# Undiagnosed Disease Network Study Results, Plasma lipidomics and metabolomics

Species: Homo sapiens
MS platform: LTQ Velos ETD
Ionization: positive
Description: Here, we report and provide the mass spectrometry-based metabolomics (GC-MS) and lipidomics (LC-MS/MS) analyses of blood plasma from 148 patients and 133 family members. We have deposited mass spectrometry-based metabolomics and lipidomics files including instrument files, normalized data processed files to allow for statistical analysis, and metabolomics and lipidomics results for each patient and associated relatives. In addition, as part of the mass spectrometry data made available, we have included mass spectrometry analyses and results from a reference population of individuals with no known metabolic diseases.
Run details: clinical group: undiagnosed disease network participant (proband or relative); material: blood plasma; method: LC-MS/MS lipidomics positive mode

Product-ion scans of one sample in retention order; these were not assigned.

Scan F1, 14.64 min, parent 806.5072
MZ;Height
128.9531;18
146.9816;43
152.0061;59
184.0732;245
197.0986;12
206.0805;11
219.1740;57
222.2460;12
222.9857;13
238.8046;12
241.1575;34
268.7518;17
370.1737;249
371.1767;23
382.1843;12
533.1845;12
538.4597;102
541.4245;26
588.3403;154
662.4524;76
663.4233;13
806.5065;999

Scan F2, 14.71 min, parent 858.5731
MZ;Height
183.9978;158
673.5053;135
675.4927;218
699.0985;127
738.6539;241
755.4575;121
758.4436;146
772.7627;358
773.4449;407
774.1496;255
776.5309;415
777.1626;197
791.2745;158
798.3107;431
799.6375;999
800.4893;841
815.6506;205
821.8386;284
823.7015;205
826.5906;204
827.3593;117
840.5114;339

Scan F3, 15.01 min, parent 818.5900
MZ;Height
184.0668;105
678.4745;72
733.2747;71
758.5732;76
759.4812;116
782.5767;148
784.6077;312
800.6205;999

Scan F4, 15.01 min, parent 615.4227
MZ;Height
128.9537;12
184.0760;6
185.0425;16
259.1346;5
326.1060;8
391.7316;5
452.3625;81
501.1422;6
525.7878;6
556.3785;12
596.4005;21
597.4024;9
615.4172;999

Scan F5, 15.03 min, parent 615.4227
MZ;Height
329.1215;216
416.2942;201
428.3274;138
429.3877;156
452.4039;353
453.3058;228
497.4573;170
513.3240;223
531.0845;621
532.9541;384
534.0332;130
555.3136;490
556.4993;471
557.3465;449
571.7061;379
572.7932;177
583.5131;377
585.2967;177
596.4525;465
597.4330;999
598.4459;690
607.0824;471

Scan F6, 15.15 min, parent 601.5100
MZ;Height
270.2460;65
313.2607;534
314.3155;999
315.2867;530
583.6210;42

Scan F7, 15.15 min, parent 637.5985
MZ;Height
210.1852;999
227.2118;696
393.0861;61
525.1808;142
530.4931;140
547.5209;132
581.2417;475

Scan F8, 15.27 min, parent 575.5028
MZ;Height
121.0690;43
123.0604;54
135.1247;67
137.1035;73
147.0994;56
149.1076;74
151.1347;46
161.1059;95
163.0890;112
175.1400;102
177.1338;67
189.1262;60
221.1344;76
239.1726;326
245.1918;143
263.2019;559
301.3015;64
313.2662;60
319.2266;604
501.4476;151
519.5324;63
575.4964;999

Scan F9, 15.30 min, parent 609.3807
MZ;Height
133.1583;47
184.0576;999
221.1653;49
295.1180;52
307.1654;71
355.1048;49
419.3403;54
471.5272;87
475.2703;167
521.4879;44
524.0179;112
526.8896;53
533.4725;50
547.8651;63
549.2423;101
551.5580;214
565.4268;72
567.4980;54
590.5405;444
591.4636;847
592.3145;194
599.8763;65

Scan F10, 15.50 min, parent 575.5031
MZ;Height
121.1373;52
133.1299;59
135.0818;66
137.0760;52
147.0949;69
161.1569;64
163.1389;80
175.1929;54
177.2141;60
239.3040;317
245.2307;127
263.2498;530
313.3549;129
319.2682;491
491.0437;65
501.6024;147
515.3714;83
517.3391;77
519.6189;51
556.6335;95
557.5605;217
575.5108;999

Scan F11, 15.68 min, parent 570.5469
MZ;Height
123.1198;43
135.0687;87
137.0768;42
149.0752;51
207.2026;43
225.1649;474
254.2626;210
271.2826;62
272.2779;999
328.3138;143
496.5206;143

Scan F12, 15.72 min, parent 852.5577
MZ;Height
282.9696;999
570.5208;344
592.5178;381
610.4872;81
